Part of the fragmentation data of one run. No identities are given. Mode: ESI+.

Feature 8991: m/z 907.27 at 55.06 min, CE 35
813.21:100 359.03:35 707.31:31 453.20:25 801.22:13 452.52:10 467.25:10 347.28:9 255.29:7 361.22:7 360.22:6 455.04:5 349.17:5 454.30:4

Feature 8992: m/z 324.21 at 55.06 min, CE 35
268.14:100 211.99:4

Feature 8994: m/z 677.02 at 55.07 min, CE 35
659.28:100 559.69:88 658.59:76 542.35:61 604.92:55 539.47:53 567.59:51 479.30:48 627.89:48 588.30:46 512.59:43 345.21:42 375.11:41 516.30:39

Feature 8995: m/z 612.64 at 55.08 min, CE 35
595.28:100 594.05:73 403.41:47 578.38:45 583.99:35 432.06:35 576.10:34 612.62:32 602.79:30 544.83:29 597.90:25 580.34:24 509.01:23 401.00:21

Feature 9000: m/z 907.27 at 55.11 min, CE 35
813.18:100 707.18:22 359.09:17 453.25:15 345.95:11 349.12:9 800.85:7 455.28:6 347.20:6 452.41:5 719.52:5 813.78:5 718.90:4 331.20:4

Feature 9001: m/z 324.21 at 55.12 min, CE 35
268.15:100 212.04:3

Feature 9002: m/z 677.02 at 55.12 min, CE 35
604.23:100 659.24:100 649.75:91 617.11:76 584.94:74 433.42:61 615.31:57 414.98:44 489.17:44 535.09:43 478.28:39 557.59:36 600.37:33 314.11:33

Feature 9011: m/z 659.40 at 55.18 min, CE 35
640.97:100 647.98:40 651.35:34 650.53:33 337.17:29 583.82:26 515.48:24 598.10:24 460.88:22 355.31:17 641.67:16 579.81:16 639.85:14 525.80:13

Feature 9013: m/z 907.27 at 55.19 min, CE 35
813.17:100 359.36:25 719.32:24 453.26:23 801.29:17 455.39:13 803.38:12 707.03:11 872.97:10 347.32:8 889.17:6 265.11:6 346.25:5 559.45:5

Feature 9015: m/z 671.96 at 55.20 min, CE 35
654.32:100 424.23:61 597.85:54 520.97:48 582.13:41 631.74:39 626.14:31 221.16:30 337.21:29 649.37:28 612.90:27 425.53:26 573.28:22 335.33:19

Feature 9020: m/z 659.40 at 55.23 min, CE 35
578.08:100 632.22:91 628.20:89 327.34:83 618.02:78 623.45:76 641.76:63 641.04:62 559.95:60 351.40:55 613.44:45 571.37:41 555.27:37 303.09:37

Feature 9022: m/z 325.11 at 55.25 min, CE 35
268.14:100 269.23:19 288.93:4 307.18:3 212.08:3

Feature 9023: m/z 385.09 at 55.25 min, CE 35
367.18:100 324.93:56 295.00:56 349.02:37 366.44:28 277.04:28 259.03:10 311.13:8 307.17:8 297.17:7 211.02:7 339.28:7 301.00:7 193.04:5

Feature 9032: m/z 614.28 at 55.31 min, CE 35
596.16:100 538.89:58 544.95:44 438.18:40 515.24:19 598.44:18 521.30:14 507.41:14 307.34:13 533.83:12 540.49:11 457.35:10 600.91:10 485.33:9

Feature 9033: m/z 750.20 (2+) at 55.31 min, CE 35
731.14:100 685.43:79 486.45:66 424.12:62 593.59:60 707.62:56 680.08:49 311.25:47 608.25:43 713.28:43 425.52:36 568.49:36 695.08:32 642.96:31

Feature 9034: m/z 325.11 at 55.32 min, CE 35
268.15:100 269.23:21 288.84:4 211.96:4 307.13:3

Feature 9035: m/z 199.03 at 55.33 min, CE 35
82.89:100 157.87:84 96.96:76 106.96:51 120.94:48 181.10:43 80.90:43 111.00:42 94.83:41 113.99:41 92.95:39 68.88:39 100.00:31 78.80:29

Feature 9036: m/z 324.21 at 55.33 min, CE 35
268.13:100 269.16:84 288.87:21 307.09:21 270.92:10 212.17:7 267.22:5 253.09:3 162.91:3 237.06:3 247.21:2 279.19:2 258.82:2 213.17:2

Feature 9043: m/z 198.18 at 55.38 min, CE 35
96.88:100 82.79:93 120.99:56 106.98:54 80.84:51 68.88:48 92.96:39 94.89:38 110.99:38 99.98:38 128.05:35 114.01:34 180.16:26 78.94:24

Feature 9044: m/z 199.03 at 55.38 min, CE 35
96.88:100 82.90:82 157.99:62 120.95:53 106.89:53 80.89:49 94.95:44 181.10:43 68.93:41 92.91:40 111.04:39 100.01:34 114.01:33 128.02:28

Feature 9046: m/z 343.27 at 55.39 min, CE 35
325.21:100 307.23:4 302.00:3 253.14:2 170.94:2

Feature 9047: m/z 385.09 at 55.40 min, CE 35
367.11:100 294.87:63 325.09:56 366.44:36 276.86:34 349.17:22 259.01:13 348.51:7 237.14:6 306.99:6 297.22:6 265.00:6 293.16:5 271.24:5

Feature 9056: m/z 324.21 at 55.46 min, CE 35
268.12:100 212.05:3

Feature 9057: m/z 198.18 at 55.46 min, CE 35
96.94:100 82.89:99 121.00:57 106.98:55 94.89:51 80.95:49 110.96:44 99.96:42 180.02:41 92.96:41 68.91:40 113.89:31 125.05:23 128.10:22

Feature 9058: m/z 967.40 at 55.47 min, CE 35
844.01:100 835.59:94 948.77:70 765.32:60 921.16:52 521.40:49 938.64:39 939.83:26 949.45:19

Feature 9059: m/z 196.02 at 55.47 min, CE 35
154.85:100 139.02:47 178.12:36 138.04:30 175.40:17 166.04:16 168.15:14 133.91:8 150.00:8 137.12:7 151.18:6 179.09:5 135.19:5 80.80:4

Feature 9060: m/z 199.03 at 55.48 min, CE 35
96.95:100 82.89:97 106.90:63 68.91:60 157.92:58 94.89:55 80.96:54 181.15:53 92.92:51 120.98:50 111.02:43 99.94:38 163.04:30 85.86:29

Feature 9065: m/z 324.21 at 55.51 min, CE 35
268.13:100 212.09:3

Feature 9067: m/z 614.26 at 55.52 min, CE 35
596.18:100 592.29:47 586.39:44 433.97:41 491.13:39 411.07:38 573.68:37 570.39:36 560.25:35 575.76:33 469.34:32 275.24:31 578.10:28 359.09:27

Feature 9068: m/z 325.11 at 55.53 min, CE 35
268.14:100 269.16:19 288.96:4 307.14:3 212.09:3

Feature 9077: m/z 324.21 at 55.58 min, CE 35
268.11:100 212.11:3

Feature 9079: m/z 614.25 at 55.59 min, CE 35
596.07:100 598.66:37 536.81:37 556.14:21 470.26:21 572.81:20 597.36:20 538.46:14 566.03:13 505.73:13 524.08:12 384.66:11 348.17:11 307.40:11

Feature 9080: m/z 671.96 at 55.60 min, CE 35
639.33:100 619.99:60 548.29:56 653.33:36 573.40:24 328.43:22 640.32:19 654.16:18 500.30:14 634.52:12 623.47:12 281.35:11 555.62:11 595.15:10

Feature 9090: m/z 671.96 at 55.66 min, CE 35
548.19:100 639.44:45 653.35:34 627.31:19 543.76:18 662.27:16 477.14:15 540.17:13 415.44:13 549.48:12 536.88:12 578.27:11 256.15:11 492.16:11

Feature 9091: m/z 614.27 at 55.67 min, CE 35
596.81:100 299.41:42 382.06:35 595.63:34 526.97:30 545.13:28 605.03:23 323.28:23 569.13:21 484.78:19 541.04:16 540.18:15 411.08:13 576.52:11

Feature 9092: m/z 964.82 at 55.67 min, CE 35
840.42:100 908.60:84

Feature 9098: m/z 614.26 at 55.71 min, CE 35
596.33:100 597.17:61 557.26:53 605.81:42 323.20:42 547.57:41 525.48:40 594.77:39 584.37:38 582.98:35 215.18:27 555.77:25 393.34:25 435.25:23

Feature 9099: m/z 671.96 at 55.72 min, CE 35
548.39:100 640.47:77 639.23:77 653.24:56 654.36:27 476.99:23 662.25:16 407.24:16 643.80:15 518.15:15 641.49:14 516.25:14 484.44:14 427.50:13

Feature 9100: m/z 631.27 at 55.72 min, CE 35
510.20:100 478.13:22 599.29:15 369.26:9 508.24:8 490.36:7 612.74:3

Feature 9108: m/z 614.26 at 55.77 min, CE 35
596.04:100 566.80:80 426.55:50 597.13:46 435.32:40 605.08:31 554.09:30 530.22:25 323.09:24 555.49:19 347.44:19 384.39:19 570.27:19 465.49:19

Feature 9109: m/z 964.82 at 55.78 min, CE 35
790.15:100 783.13:49

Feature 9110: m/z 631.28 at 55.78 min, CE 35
510.21:100 478.26:16 508.27:11 599.39:10 369.28:5 612.90:4 490.29:3 542.25:2

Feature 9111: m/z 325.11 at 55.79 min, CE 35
268.16:100 269.14:20 289.04:4 307.23:4 212.07:3

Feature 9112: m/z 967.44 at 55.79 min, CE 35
898.84:100 949.62:94 779.53:58 838.14:49 939.68:41 953.50:31

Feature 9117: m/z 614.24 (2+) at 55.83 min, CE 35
596.26:100 546.85:33 484.03:32 1108.49:23 803.10:20 177.16:19 577.94:19 256.67:16 441.03:16 451.73:16 389.84:15 605.33:14 582.12:14 613.88:13

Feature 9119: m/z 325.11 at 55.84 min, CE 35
268.14:100 269.22:22 288.93:4 307.25:4 212.14:3

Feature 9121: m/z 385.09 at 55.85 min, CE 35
367.15:100 294.84:67 325.05:58 366.53:41 276.93:36 348.95:35 311.19:11 281.13:10 306.89:9 259.06:7 376.48:7 336.65:7 265.07:6 299.24:6

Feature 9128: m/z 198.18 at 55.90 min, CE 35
96.97:100 82.98:93 106.94:58 120.93:50 94.88:45 68.91:41 92.89:40 80.81:39 99.86:38 180.09:34 110.97:30 128.11:27 113.98:24 156.20:22

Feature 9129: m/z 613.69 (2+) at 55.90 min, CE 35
596.11:100 575.12:40 605.23:26 468.41:20 475.53:18 552.15:18 438.61:16 455.68:15 578.33:14 558.76:13 964.81:13 485.92:12 585.67:11 593.17:10

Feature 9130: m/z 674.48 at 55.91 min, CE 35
395.71:100 623.50:90 628.26:75 656.04:72 295.92:63 657.39:47 545.19:41 347.24:40 279.99:34 537.94:32 372.20:32 361.09:19 601.46:19 639.44:18

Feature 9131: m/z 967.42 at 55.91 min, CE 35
689.47:100 685.59:50 949.68:48 855.29:38 867.72:27 659.73:21

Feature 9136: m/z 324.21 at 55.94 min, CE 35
268.14:100 212.08:3

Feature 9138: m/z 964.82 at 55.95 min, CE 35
783.84:100 943.36:69 946.68:16 698.28:14 786.01:13 802.38:11

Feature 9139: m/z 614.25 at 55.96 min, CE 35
595.89:100 590.82:99 591.44:46 596.81:46 396.28:40 423.16:39 222.43:35 567.54:33 556.29:33 370.40:29 451.49:27 309.24:27 323.17:26 403.57:25

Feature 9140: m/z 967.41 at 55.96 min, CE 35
836.28:100 766.19:64 949.83:26 605.79:21

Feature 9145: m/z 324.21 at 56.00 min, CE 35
268.17:100 211.99:3

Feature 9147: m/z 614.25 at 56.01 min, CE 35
596.32:100 599.08:66 595.68:52 455.21:44 476.25:38 524.83:35 577.86:32 499.04:32 547.66:30 516.09:26 356.07:26 555.27:25 561.90:23 529.66:21

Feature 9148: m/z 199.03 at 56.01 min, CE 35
82.85:100 96.94:96 157.85:84 106.91:59 120.99:55 80.88:53 181.16:53 68.98:46 92.87:46 110.90:42 94.97:41 100.06:34 71.86:31 125.01:27

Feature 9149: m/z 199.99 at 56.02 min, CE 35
158.81:100 191.05:31 182.00:19 170.00:11 154.97:6 122.05:6 82.83:6 83.92:5 110.91:4 161.08:4 164.01:4 96.95:4 181.21:4 98.04:4

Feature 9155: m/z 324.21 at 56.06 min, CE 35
268.16:100 212.06:3

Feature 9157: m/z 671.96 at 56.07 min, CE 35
654.11:100 572.67:62 641.87:61 653.31:55 537.94:49 639.27:40 630.99:40 636.22:38 491.75:36 499.68:35 494.38:30 619.35:30 426.76:30 411.45:27

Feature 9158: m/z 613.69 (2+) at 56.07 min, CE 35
595.93:100 596.66:29 493.01:26 586.13:26 554.58:23 374.51:20 575.50:19 525.05:17 467.34:17 576.29:15 325.16:15 519.27:13 459.51:13 480.58:12

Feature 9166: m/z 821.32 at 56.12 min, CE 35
659.16:100 627.20:39 641.42:9 821.48:9 303.11:8 776.33:7 519.46:7 802.47:5 809.04:5 789.71:5 241.05:4 733.57:4 791.37:4 326.09:3

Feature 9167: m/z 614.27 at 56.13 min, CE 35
596.39:100 567.69:70 365.23:59 595.46:55 578.35:52 306.36:50 574.93:47 426.42:45 416.35:41 605.46:37 256.68:35 597.25:33 590.51:32 444.77:32

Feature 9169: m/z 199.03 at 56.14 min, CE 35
96.95:100 82.94:84 157.95:67 106.86:51 110.92:46 68.87:44 120.95:43 94.91:43 80.91:42 181.06:37 92.98:36 124.95:31 128.04:28 99.94:25

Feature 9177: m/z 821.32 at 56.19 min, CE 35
659.30:100 627.33:52 803.11:22 789.35:15 774.39:13 546.09:4 430.28:4 521.29:2 303.45:2 266.93:2 632.52:2 462.26:2

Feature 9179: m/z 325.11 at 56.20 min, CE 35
268.20:100 269.16:20 289.07:4 212.02:3 307.20:3

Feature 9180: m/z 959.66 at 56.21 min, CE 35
410.99:100 529.19:63 631.00:17

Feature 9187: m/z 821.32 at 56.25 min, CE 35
659.22:100 627.50:22 803.32:15 793.13:8 641.29:7 790.12:7 785.64:6 791.68:6 303.13:6 649.45:5 745.58:5 357.54:5 296.20:4 397.42:4

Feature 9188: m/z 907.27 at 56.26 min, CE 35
813.35:100 719.37:21 799.35:18 691.22:15 812.14:9 889.42:9 801.27:8 679.43:7 585.27:6 800.27:5 707.32:5 451.09:4 861.43:3 705.13:3

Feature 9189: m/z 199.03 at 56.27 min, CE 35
82.88:100 96.98:90 158.01:80 181.08:66 106.95:59 68.92:57 80.95:52 120.95:45 110.98:41 92.95:40 99.93:36 94.96:36 114.04:35 162.99:25

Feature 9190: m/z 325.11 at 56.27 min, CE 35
268.13:100 269.14:20 307.16:4 288.75:3 212.04:3

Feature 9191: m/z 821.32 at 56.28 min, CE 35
660.16:100 659.18:82 627.32:36 803.37:34 790.38:29 628.30:26 804.72:23 641.40:19 796.19:18 671.81:15 811.56:12 774.01:12 647.49:9 750.31:7

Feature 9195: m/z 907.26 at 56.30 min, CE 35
813.42:100 679.10:26 812.60:19 800.35:16 801.25:15 719.25:14 799.39:8 691.31:7 889.26:7 597.28:5 709.52:4 689.34:4 707.26:4 895.21:4

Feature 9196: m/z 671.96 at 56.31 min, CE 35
653.33:100 640.45:68 421.40:41 618.07:33 635.31:32 641.80:30 573.29:25 594.94:23 564.96:19 369.28:19 513.44:18 464.10:18 627.08:18 575.04:16

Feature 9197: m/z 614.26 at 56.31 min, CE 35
547.47:100 569.63:86 597.52:69 436.48:53 554.25:50 600.53:41 596.23:41 595.15:39 516.46:33 572.64:32 543.29:32 567.86:31 305.41:30 355.14:26

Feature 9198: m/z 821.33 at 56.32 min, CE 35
659.16:100 627.22:86 802.97:16 789.29:14 730.36:13 303.48:7 783.31:6 641.40:6 700.30:4 609.24:4 800.95:4 771.24:3 784.93:2 487.31:2

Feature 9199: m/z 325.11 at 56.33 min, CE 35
268.19:100 269.25:21 307.15:4 288.97:3 212.17:3

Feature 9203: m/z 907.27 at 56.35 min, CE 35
813.28:100 812.27:16 799.33:12 801.32:11 679.30:11 718.93:9 800.49:7 691.44:6 707.18:4 803.34:3 613.47:3 889.03:3 692.52:3 557.17:2

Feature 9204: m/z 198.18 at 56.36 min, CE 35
82.90:100 96.88:88 107.00:52 94.91:51 92.91:45 120.90:42 68.83:40 111.01:34 80.89:32 128.04:31 180.06:30 100.03:26 78.88:25 85.93:23

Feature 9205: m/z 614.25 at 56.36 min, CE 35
596.78:100 307.49:74 596.18:73 605.28:40 484.25:40 367.25:38 577.81:38 552.08:37 344.41:35 587.45:26 305.40:25 354.71:25 557.93:23 538.28:23

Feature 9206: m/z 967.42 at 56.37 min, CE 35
873.80:100 908.38:73 905.47:71 805.61:61 939.47:55 615.20:53 907.13:42 790.81:40 930.56:30 949.85:24

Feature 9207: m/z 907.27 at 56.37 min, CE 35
814.32:100 813.27:93 800.60:14 679.32:11 802.28:10 719.34:8 689.32:7 801.34:7 708.45:5 861.50:4 691.24:4 707.24:4 692.20:4 680.33:3

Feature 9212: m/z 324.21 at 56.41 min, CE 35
268.14:100 212.10:3

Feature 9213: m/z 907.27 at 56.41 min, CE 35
813.31:100 801.20:18 691.31:16 812.41:16 799.37:11 800.37:10 679.30:9 719.29:9 692.29:6 707.30:4 795.14:4 889.47:3 888.13:3 749.73:2

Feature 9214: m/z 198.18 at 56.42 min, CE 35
82.90:100 97.00:100 92.99:60 121.04:58 106.98:57 68.93:56 80.84:54 114.00:53 94.96:47 110.94:34 128.07:29 99.96:24 180.05:22 85.94:22

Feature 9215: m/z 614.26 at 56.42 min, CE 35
596.53:100 595.69:71 579.28:44 532.36:34 591.53:31 418.06:28 582.29:27 268.03:27 366.26:26 417.34:24 539.51:21 463.64:20 606.00:18 578.00:15

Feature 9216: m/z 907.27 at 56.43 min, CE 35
813.22:100 814.33:70 801.38:20 679.29:10 719.26:8 680.22:7 802.35:7 692.49:5 693.34:5 690.56:5 705.64:5 720.21:4 708.35:4 800.32:4

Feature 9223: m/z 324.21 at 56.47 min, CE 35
268.15:100 212.04:3

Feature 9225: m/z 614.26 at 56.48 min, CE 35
595.69:100 596.98:49 514.80:42 601.64:41 582.39:40 564.29:39 556.99:28 585.86:27 604.49:23 509.48:20 462.88:18 565.90:18 411.19:16 597.61:15

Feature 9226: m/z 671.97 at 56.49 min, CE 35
653.01:100 648.81:59 640.17:56 567.18:49 616.51:48 636.04:44 540.63:38 488.04:35 431.57:34 238.98:30 625.59:30 611.42:26 520.01:25 551.38:23

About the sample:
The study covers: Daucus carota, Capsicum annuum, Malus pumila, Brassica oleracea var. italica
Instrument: LTQ-FT (Thermo Fisher Scientific)
Run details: tissue: flesh of fruit; isolate: KDRI2022_SE62_KP007; organism: Vitis sp.
Title: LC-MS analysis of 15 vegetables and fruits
